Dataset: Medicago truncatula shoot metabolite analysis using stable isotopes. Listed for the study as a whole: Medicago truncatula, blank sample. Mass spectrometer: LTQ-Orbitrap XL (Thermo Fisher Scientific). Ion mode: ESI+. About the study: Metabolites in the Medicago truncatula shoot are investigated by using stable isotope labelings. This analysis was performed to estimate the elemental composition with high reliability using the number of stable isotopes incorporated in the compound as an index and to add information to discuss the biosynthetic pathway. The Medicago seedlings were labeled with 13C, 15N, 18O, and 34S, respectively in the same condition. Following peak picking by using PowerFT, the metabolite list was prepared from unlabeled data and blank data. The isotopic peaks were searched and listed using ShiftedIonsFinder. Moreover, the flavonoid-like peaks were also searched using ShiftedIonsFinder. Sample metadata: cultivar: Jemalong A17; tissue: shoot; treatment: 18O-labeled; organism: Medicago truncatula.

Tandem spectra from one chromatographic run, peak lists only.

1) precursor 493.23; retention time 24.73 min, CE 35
213.11/17.9%
229.19/8.3%
260.07/6.2%
333.21/22.6%
361.37/29.8%
362.07/54.7%
405.24/29.9%
435.31/100.0%

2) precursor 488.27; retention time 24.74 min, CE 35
156.11/12.6%
162.54/6.3%
163.14/6.4%
173.23/6.3%
176.84/54.1%
191.03/25.1%
195.03/5.4%
201.10/4.7%
208.13/23.0%
219.13/9.3%
223.10/7.1%
241.10/10.7%
249.14/10.0%
252.80/8.0%
258.96/26.2%
277.06/8.6%
282.99/14.0%
294.06/33.0%
294.95/46.7%
308.30/5.2%
310.86/22.7%
312.02/5.1%
313.04/9.7%
321.71/27.7%
328.07/9.9%
338.65/10.3%
340.02/100.0%
340.90/6.6%
356.42/12.6%
357.10/5.3%
400.09/74.9%
401.06/6.0%
414.92/25.1%
469.29/6.8%
470.63/18.3%
471.43/7.3%

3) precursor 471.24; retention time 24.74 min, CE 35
176.94/6.3%
217.14/5.0%
267.17/4.4%
294.97/7.0%
304.29/12.9%
309.25/6.1%
322.24/4.5%
331.30/5.3%
332.16/13.0%
349.34/14.6%
350.20/24.9%
350.97/5.4%
367.29/10.6%
385.23/9.9%
406.26/4.4%
407.35/7.8%
408.30/16.7%
410.21/4.2%
425.05/5.6%
426.39/7.6%
427.32/14.5%
433.28/6.6%
435.26/7.4%
436.21/6.3%
439.19/32.6%
447.46/12.5%
451.54/8.7%
453.12/57.0%
454.10/100.0%
454.97/5.4%

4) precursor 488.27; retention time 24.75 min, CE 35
155.96/27.3%
157.09/10.8%
162.99/10.7%
173.15/11.1%
176.28/14.6%
177.00/54.3%
177.84/22.3%
191.09/29.3%
192.11/11.9%
208.06/30.3%
209.11/20.3%
219.09/9.8%
224.21/10.7%
241.25/11.5%
259.19/28.2%
260.06/13.6%
283.04/14.1%
294.06/26.2%
294.94/78.3%
295.97/24.5%
311.03/18.8%
312.04/15.8%
321.21/10.6%
321.89/21.2%
322.75/16.0%
338.68/10.3%
340.01/100.0%
341.08/81.0%
357.01/10.0%
400.28/30.6%
401.23/52.1%
414.87/22.0%
415.96/20.2%
445.31/19.3%
470.58/18.1%
471.49/39.3%

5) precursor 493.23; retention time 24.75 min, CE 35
213.13/16.1%
229.12/8.4%
260.18/6.3%
333.17/21.0%
361.37/24.4%
362.07/55.3%
405.23/26.7%
435.23/100.0%

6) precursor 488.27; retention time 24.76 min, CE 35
156.05/14.3%
158.12/11.4%
163.04/11.0%
176.89/33.3%
178.91/23.0%
193.09/16.9%
210.00/15.5%
219.15/9.2%
258.99/17.2%
260.22/9.3%
261.14/15.1%
285.02/15.6%
293.99/13.8%
294.91/24.3%
295.97/30.5%
297.11/39.4%
311.02/12.8%
313.03/19.5%
315.10/9.7%
321.64/10.2%
323.53/14.9%
324.17/15.1%
329.13/10.3%
330.33/12.6%
340.92/16.7%
342.08/100.0%
358.20/15.6%
359.11/30.5%
395.76/24.9%
402.15/85.9%
417.14/27.1%
424.61/9.6%
432.20/10.9%
446.12/30.2%
472.26/37.4%
473.00/21.7%

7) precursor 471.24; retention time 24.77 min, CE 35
177.10/10.0%
223.26/5.6%
250.42/6.9%
258.97/7.5%
283.15/5.6%
288.76/5.0%
294.97/10.8%
304.41/15.0%
309.20/7.9%
331.31/7.0%
332.26/9.8%
349.34/11.7%
350.27/27.0%
357.03/6.0%
365.23/7.7%
366.92/21.7%
373.13/5.7%
380.48/5.8%
385.49/7.1%
390.55/8.6%
407.16/7.5%
408.22/24.1%
410.88/9.5%
417.26/5.6%
425.26/13.6%
426.34/9.5%
427.30/25.9%
428.56/5.0%
433.24/7.6%
435.25/10.5%
439.23/30.6%
443.41/5.1%
451.31/24.0%
453.13/84.9%
454.23/100.0%
462.41/9.5%

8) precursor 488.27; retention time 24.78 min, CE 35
156.10/20.7%
157.17/11.5%
163.07/16.0%
173.38/11.1%
176.84/53.3%
177.87/31.8%
191.07/34.1%
207.97/28.7%
209.06/30.0%
223.96/13.0%
249.13/12.8%
252.74/15.6%
259.29/13.9%
260.07/13.6%
277.30/11.5%
283.90/12.3%
294.07/17.2%
295.04/62.7%
296.15/32.2%
309.75/10.9%
311.09/22.8%
312.02/19.3%
321.92/19.5%
322.77/25.4%
328.16/12.1%
339.96/84.4%
341.06/84.6%
356.14/14.2%
357.05/13.0%
400.13/32.9%
401.12/100.0%
415.03/22.5%
415.97/25.3%
445.37/22.9%
471.04/32.3%
471.93/26.7%

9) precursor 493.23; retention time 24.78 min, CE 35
213.16/13.3%
229.14/8.4%
260.21/5.4%
333.16/22.4%
361.33/27.1%
362.10/58.0%
405.26/27.7%
435.24/100.0%

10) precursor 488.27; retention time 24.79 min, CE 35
156.07/12.9%
162.92/19.4%
176.82/52.6%
178.86/28.2%
191.12/20.1%
193.11/32.3%
210.11/22.1%
215.11/13.5%
249.02/13.0%
258.95/30.8%
261.07/28.8%
278.95/16.3%
284.88/14.1%
294.03/22.8%
294.98/24.3%
296.01/23.3%
297.01/42.1%
310.88/14.3%
313.03/33.2%
315.09/11.8%
323.60/20.4%
330.20/14.7%
340.28/14.1%
341.57/58.5%
342.17/100.0%
358.04/16.9%
359.03/25.0%
388.22/14.5%
401.24/16.2%
402.09/83.5%
416.65/33.2%
424.58/16.4%
444.33/13.0%
446.21/20.4%
472.17/37.5%
473.01/25.1%

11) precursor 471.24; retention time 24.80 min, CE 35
176.73/10.6%
203.27/5.2%
223.22/9.3%
231.11/5.3%
291.11/13.0%
295.01/15.4%
297.15/5.2%
304.17/8.7%
309.08/19.0%
331.17/6.7%
332.29/10.9%
335.30/20.0%
336.15/8.8%
339.13/8.5%
349.16/12.5%
350.26/20.2%
351.21/9.1%
385.38/19.8%
391.17/5.9%
397.26/5.1%
406.54/7.2%
408.20/18.8%
414.55/5.0%
417.04/9.4%
423.64/5.8%
425.17/17.0%
427.36/40.1%
429.11/9.5%
432.87/15.9%
435.27/9.7%
439.19/52.2%
447.00/12.1%
451.22/26.5%
453.25/100.0%
454.20/83.9%
455.12/9.5%

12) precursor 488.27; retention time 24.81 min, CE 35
156.17/21.2%
163.09/15.5%
173.24/14.0%
176.92/59.9%
177.98/17.3%
191.03/41.7%
208.03/38.9%
208.97/13.5%
219.02/11.8%
223.19/13.6%
224.15/9.9%
241.06/16.7%
258.94/20.6%
277.08/12.0%
282.99/10.9%
293.27/10.0%
294.06/31.2%
294.96/80.7%
296.01/27.5%
310.96/25.2%
313.04/12.6%
321.58/21.8%
322.55/23.9%
329.15/11.3%
339.39/24.1%
340.04/100.0%
341.00/57.2%
356.38/10.6%
382.92/10.3%
400.11/62.6%
401.26/49.7%
415.10/25.8%
416.04/10.6%
445.45/34.8%
469.28/13.1%
471.27/62.7%

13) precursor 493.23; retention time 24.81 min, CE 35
213.11/15.1%
229.05/8.4%
260.20/5.4%
333.17/19.5%
361.44/28.1%
362.14/47.5%
405.27/27.5%
435.28/100.0%
449.16/5.7%

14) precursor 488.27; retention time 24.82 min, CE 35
156.03/13.8%
158.04/10.5%
162.97/11.3%
176.81/38.9%
178.96/28.8%
190.96/11.5%
193.11/15.6%
208.14/15.0%
210.17/9.7%
215.18/11.2%
250.95/10.2%
259.20/15.5%
260.83/15.5%
282.86/8.9%
293.97/13.9%
294.99/25.2%
296.10/20.9%
297.15/18.1%
313.08/9.7%
323.32/11.5%
328.10/10.1%
330.24/10.1%
340.12/19.4%
341.23/29.4%
342.03/100.0%
358.01/12.7%
359.05/28.1%
401.62/26.3%
402.25/53.7%
416.68/21.7%
444.25/11.4%
446.25/39.7%
470.23/14.3%
472.01/36.4%
472.79/40.8%
481.43/9.1%

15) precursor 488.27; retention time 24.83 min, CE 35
156.21/16.5%
163.15/10.7%
176.29/8.9%
176.94/52.1%
191.13/31.7%
208.00/35.2%
219.12/13.4%
224.06/9.6%
224.96/8.8%
241.14/10.8%
248.88/13.0%
252.69/13.8%
258.99/32.9%
276.89/11.4%
282.96/14.2%
291.13/19.0%
292.19/20.5%
293.11/25.0%
293.97/25.3%
295.06/61.5%
308.74/10.4%
311.09/21.4%
312.99/10.6%
321.90/27.7%
328.12/10.2%
338.82/13.4%
339.97/100.0%
357.00/14.2%
380.88/10.3%
400.14/75.4%
414.84/26.5%
443.35/10.6%
445.29/13.5%
469.23/14.7%
470.22/16.4%
470.95/28.1%

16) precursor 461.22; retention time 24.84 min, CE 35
153.13/4.8%
167.10/9.5%
211.22/11.6%
213.21/100.0%

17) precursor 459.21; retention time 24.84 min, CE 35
165.23/7.3%
211.22/100.0%
441.19/4.1%

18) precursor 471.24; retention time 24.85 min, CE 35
177.09/5.9%
223.26/6.6%
303.53/5.5%
309.10/26.8%
322.20/7.7%
323.29/7.6%
334.95/13.9%
336.03/13.7%
339.25/10.9%
350.25/7.4%
367.55/8.6%
369.61/6.6%
383.50/23.8%
385.23/9.9%
395.22/5.9%
399.72/7.8%
407.26/5.7%
408.53/5.9%
409.34/7.1%
412.55/6.6%
423.33/6.6%
425.13/9.5%
426.46/7.7%
427.46/31.6%
433.29/13.4%
435.27/20.4%
436.29/6.5%
439.24/23.1%
446.94/13.3%
448.86/5.7%
450.47/8.6%
451.31/21.9%
452.71/32.1%
453.51/100.0%
454.67/15.8%
462.32/11.7%

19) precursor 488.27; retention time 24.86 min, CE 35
176.28/12.0%
176.92/32.2%
177.96/15.0%
191.09/13.9%
208.08/13.2%
209.24/13.4%
223.06/11.2%
241.13/10.0%
258.95/20.2%
277.19/13.0%
283.07/14.7%
294.16/36.5%
295.01/43.2%
296.11/21.1%
299.08/14.3%
310.80/17.3%
311.96/12.0%
312.92/13.6%
321.40/11.4%
328.02/18.4%
340.08/67.6%
341.08/54.3%
356.88/14.6%
399.97/29.5%
401.17/62.0%
414.99/17.1%
416.13/19.6%
441.45/13.7%
443.37/18.2%
445.21/100.0%
451.19/10.1%
457.32/23.7%
469.28/31.5%
470.54/14.8%
471.45/76.9%
479.09/12.5%

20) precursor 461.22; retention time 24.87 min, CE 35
151.13/4.2%
153.11/4.5%
167.15/8.8%
193.19/6.8%
211.14/44.8%
212.34/19.3%
213.21/100.0%
441.10/6.5%

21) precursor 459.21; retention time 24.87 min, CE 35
151.21/4.2%
165.20/6.6%
211.18/100.0%

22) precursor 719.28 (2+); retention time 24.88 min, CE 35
381.18/9.0%
394.26/11.4%
453.18/9.6%
455.22/6.2%
460.17/41.4%
469.22/6.2%
501.14/6.1%
509.12/7.9%
519.18/11.3%
527.24/8.1%
528.26/6.2%
541.29/8.1%
550.27/34.4%
557.21/11.4%
558.25/11.0%
559.30/19.8%
560.27/14.6%
561.36/5.6%
630.16/6.5%
638.14/12.4%
640.30/9.9%
653.20/16.6%
667.13/13.6%
687.18/11.3%
696.17/18.4%
699.20/12.4%
701.30/8.6%
787.26/10.9%
847.16/6.3%
849.36/16.7%
877.28/9.0%
895.27/100.0%
919.23/19.1%
937.10/8.4%
1027.27/43.2%
1305.33/25.7%

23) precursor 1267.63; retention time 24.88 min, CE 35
565.10/13.5%
786.62/28.2%
836.43/32.4%
929.66/9.3%
1063.50/9.6%
1091.76/24.8%
1125.84/100.0%
1131.19/25.6%
1223.12/8.6%
1240.74/51.8%
1247.55/42.7%
1250.52/10.1%

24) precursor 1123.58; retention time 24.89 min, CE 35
322.11/17.3%
345.17/8.6%
361.14/8.6%
365.23/7.6%
409.93/5.8%
453.48/10.6%
459.14/5.4%
505.40/12.4%
546.28/9.6%
635.32/8.5%
655.06/12.7%
713.64/11.6%
765.20/8.2%
778.20/13.2%
794.37/14.3%
845.67/21.8%
878.88/7.7%
891.70/15.0%
901.28/9.5%
907.22/15.9%
915.48/6.9%
947.20/9.0%
961.19/5.4%
984.72/9.6%
989.83/4.9%
990.62/19.7%
991.24/100.0%
994.48/6.5%
1007.13/12.7%
1065.60/16.8%
1071.33/14.0%
1079.65/7.1%
1097.98/18.7%
1105.23/43.0%
1108.03/25.4%
1123.84/7.5%

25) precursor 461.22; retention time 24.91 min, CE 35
151.17/4.1%
153.11/5.3%
167.18/8.8%
193.12/15.0%
211.18/36.3%
212.26/18.5%
213.20/100.0%
423.02/4.5%
440.20/4.7%
441.07/28.3%
443.19/4.5%

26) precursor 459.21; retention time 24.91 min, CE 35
165.17/6.9%
191.15/4.2%
211.14/100.0%
439.02/6.7%
441.20/4.5%

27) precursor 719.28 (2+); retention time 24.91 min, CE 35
381.30/7.6%
394.06/6.6%
442.20/5.5%
453.13/8.1%
460.17/39.0%
469.14/7.7%
501.28/7.4%
519.37/9.0%
527.28/7.7%
528.33/6.0%
541.21/7.8%
550.26/42.8%
557.30/7.6%
559.33/8.8%
560.28/6.1%
568.92/5.8%
572.13/6.4%
587.18/6.6%
630.20/7.4%
631.18/6.9%
638.26/11.8%
653.24/17.6%
667.33/5.4%
687.24/8.5%
696.23/18.3%
699.33/6.3%
701.25/8.8%
787.10/12.7%
847.24/7.3%
849.36/17.2%
877.36/8.0%
895.28/100.0%
919.24/19.3%
991.30/6.0%
1027.34/43.7%
1305.35/28.0%

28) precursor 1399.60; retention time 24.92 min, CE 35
540.17/100.0%

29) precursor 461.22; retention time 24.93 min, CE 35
153.24/5.2%
167.16/9.0%
168.19/8.5%
193.38/7.7%
194.31/10.4%
211.21/5.7%
212.18/11.9%
213.20/70.9%
214.23/100.0%
424.18/6.5%
426.23/7.1%
442.04/33.5%
444.15/8.4%

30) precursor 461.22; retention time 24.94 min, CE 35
133.21/5.2%
167.20/5.8%
191.13/6.4%
192.37/4.6%
193.21/33.2%
211.19/31.1%
212.27/12.5%
213.16/58.9%
423.11/17.0%
425.12/8.6%
439.82/20.2%
440.95/100.0%
442.09/7.6%
443.14/8.0%

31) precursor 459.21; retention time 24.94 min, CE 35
151.16/7.0%
165.10/8.3%
191.08/7.3%
193.25/4.6%
211.20/100.0%
415.38/5.9%
423.13/6.1%
439.20/25.2%
440.70/6.4%
441.32/10.4%

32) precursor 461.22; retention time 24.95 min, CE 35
133.04/4.2%
153.07/4.2%
167.19/5.4%
168.24/6.6%
193.18/17.1%
194.11/15.8%
211.10/10.4%
212.29/10.1%
213.18/80.6%
214.27/100.0%
418.43/5.3%
424.14/15.6%
426.25/10.9%
430.24/4.5%
441.55/13.6%
442.21/75.5%
443.55/6.6%
444.18/15.6%

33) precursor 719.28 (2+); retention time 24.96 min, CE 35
381.31/7.0%
442.19/6.0%
453.34/20.8%
454.37/5.7%
460.17/40.4%
463.36/6.9%
469.14/6.4%
484.22/7.9%
501.33/8.9%
508.92/7.7%
519.27/5.8%
527.27/8.2%
528.35/7.3%
541.12/7.4%
550.24/35.3%
556.23/6.0%
557.23/7.5%
631.15/5.6%
638.15/12.4%
640.40/10.4%
653.24/22.5%
686.42/6.8%
687.34/7.5%
696.25/21.2%
701.12/7.2%
787.20/9.3%
847.08/5.8%
849.27/20.7%
893.43/5.7%
895.28/100.0%
919.18/20.4%
937.14/6.4%
991.45/6.1%
1026.69/9.2%
1027.38/44.8%
1305.37/27.5%

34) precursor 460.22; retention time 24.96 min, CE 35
165.58/5.3%
166.28/11.7%
176.31/5.2%
191.38/5.0%
192.42/25.2%
194.92/12.1%
211.38/100.0%
212.21/66.2%
251.70/13.9%
262.34/5.8%
267.17/6.3%
271.13/9.0%
278.35/6.3%
283.15/11.5%
284.48/8.9%
301.62/12.7%
313.16/5.8%
316.45/8.1%
318.23/5.8%
321.90/8.7%
392.07/11.5%
399.83/4.9%
413.43/9.7%
415.45/8.5%
416.08/27.4%
416.69/14.7%
418.17/9.0%
421.98/15.9%
424.32/28.1%
428.21/6.1%
439.33/17.7%
440.21/44.9%
441.50/29.9%
442.29/24.7%
443.26/8.2%
449.73/8.0%

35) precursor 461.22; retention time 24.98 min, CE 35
133.12/6.2%
191.28/8.0%
192.38/6.3%
193.19/39.2%
211.17/13.3%
212.43/7.0%
213.18/29.9%
422.20/4.8%
423.09/21.9%
424.15/5.3%
425.21/7.7%
439.19/5.8%
440.35/42.8%
441.10/100.0%
442.19/10.2%
443.11/8.0%

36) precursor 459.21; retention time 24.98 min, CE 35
133.12/7.0%
149.22/4.4%
165.19/4.6%
167.10/5.2%
191.17/17.5%
193.26/7.8%
203.25/4.1%
209.22/8.3%
211.24/100.0%
283.25/8.3%
337.50/5.1%
360.03/7.6%
378.06/5.1%
405.11/5.4%
415.33/12.4%
417.53/7.9%
421.21/11.2%
423.10/22.8%
439.09/85.0%
441.13/36.6%

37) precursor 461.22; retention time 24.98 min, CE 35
167.20/5.0%
193.07/18.3%
194.19/19.0%
211.24/5.2%
212.65/9.7%
213.29/61.9%
214.21/38.0%
393.38/4.9%
417.28/10.4%
418.35/6.4%
423.89/17.1%
425.30/6.2%
426.02/6.5%
441.20/27.8%
442.08/100.0%
443.47/10.9%
444.18/16.2%

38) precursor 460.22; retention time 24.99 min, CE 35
148.89/8.8%
154.92/12.2%
159.13/15.6%
162.16/7.5%
168.33/11.0%
192.35/7.7%
194.32/9.2%
194.96/11.4%
200.22/6.9%
211.36/70.3%
212.21/50.6%
282.47/13.4%
290.18/7.1%
296.55/11.8%
298.18/13.4%
335.02/9.3%
336.72/17.6%
337.39/7.6%
338.17/9.1%
370.38/13.1%
377.35/6.8%
392.57/8.3%
396.56/9.3%
398.44/12.2%
404.99/6.9%
406.84/13.9%
415.40/7.0%
416.39/60.4%
422.25/19.4%
423.98/10.3%
424.70/10.0%
440.05/100.0%
440.69/7.4%
441.95/34.6%
442.58/53.4%
450.72/14.8%

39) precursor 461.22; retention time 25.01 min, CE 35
133.11/6.5%
191.16/5.7%
192.39/6.6%
193.19/33.6%
211.05/6.1%
212.30/4.3%
213.12/20.3%
422.43/7.3%
423.12/13.8%
425.07/7.2%
439.91/19.7%
441.00/100.0%
441.96/8.6%
443.04/9.3%

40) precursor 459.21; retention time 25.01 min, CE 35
133.28/5.9%
147.13/4.7%
151.22/7.0%
165.16/5.2%
175.27/6.2%
183.32/7.9%
191.17/22.4%
193.16/9.5%
209.18/5.4%
211.20/100.0%
256.24/4.4%
309.57/6.0%
311.03/4.4%
402.37/4.1%
407.63/4.3%
411.49/6.1%
415.27/43.8%
421.19/14.1%
423.06/23.3%
425.86/8.1%
439.09/85.1%
440.93/62.5%
441.55/15.2%
